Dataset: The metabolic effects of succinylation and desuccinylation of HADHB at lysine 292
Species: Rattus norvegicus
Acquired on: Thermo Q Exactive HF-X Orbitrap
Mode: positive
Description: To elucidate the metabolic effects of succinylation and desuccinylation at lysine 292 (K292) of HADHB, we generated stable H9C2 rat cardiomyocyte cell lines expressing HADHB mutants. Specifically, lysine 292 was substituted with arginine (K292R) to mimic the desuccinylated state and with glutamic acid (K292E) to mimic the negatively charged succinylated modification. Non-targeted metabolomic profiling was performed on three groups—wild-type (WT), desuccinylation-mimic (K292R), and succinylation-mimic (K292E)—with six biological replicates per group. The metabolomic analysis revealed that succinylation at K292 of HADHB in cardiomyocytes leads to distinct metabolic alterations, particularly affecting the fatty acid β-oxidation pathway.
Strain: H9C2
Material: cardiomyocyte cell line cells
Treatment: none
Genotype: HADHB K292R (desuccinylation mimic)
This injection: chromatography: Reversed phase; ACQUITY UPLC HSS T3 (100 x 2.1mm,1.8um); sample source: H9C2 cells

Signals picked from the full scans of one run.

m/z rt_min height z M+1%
706.3754 2.98 1.2e6 - -
89.0088 2.98 7.8e5 - -
410.8850 2.98 7.2e5 - -
260.1501 2.98 5.4e5 - -
404.5851 2.99 3.8e6 3 77
144.1749 2.99 3.1e6 - -
620.9360 2.99 1.9e6 - -
647.3520 2.99 1.7e6 - -
398.2230 2.99 1.2e6 - -
102.1157 2.99 8.2e5 - -
106.0657 2.99 6.1e5 - -
371.2271 3.00 7.1e6 1 19
618.0773 3.00 3.9e6 - -
393.2108 3.00 3.6e6 - -
618.2009 3.00 2.9e6 - -
549.3992 3.00 2.7e6 - -
204.9951 3.00 1.7e6 - -
347.6985 3.00 1.1e6 - -
757.6601 3.00 9.0e5 - -
479.2680 3.00 8.8e5 - -
424.2230 3.00 8.2e5 - -
565.2950 3.00 7.7e5 - -
111.5413 3.00 5.7e5 - -
142.0864 3.00 5.6e5 - -
144.0805 3.00 5.6e5 - -
102.0666 3.00 5.5e5 - -
167.9987 3.00 5.2e5 - -
706.2244 3.02 1.7e6 - -
409.1843 3.02 1.6e6 - -
422.7337 3.02 7.4e5 - -
158.1176 3.02 5.9e5 - -
617.8220 3.03 3.3e6 2 64
706.0840 3.03 1.8e6 - -
549.1788 3.03 1.5e6 - -
419.2291 3.03 1.4e6 - -
453.2602 3.03 1.2e6 2 58
706.5161 3.03 1.2e6 - -
594.8045 3.03 7.3e5 - -
549.9665 3.03 7.1e5 - -
402.2202 3.03 6.7e5 - -
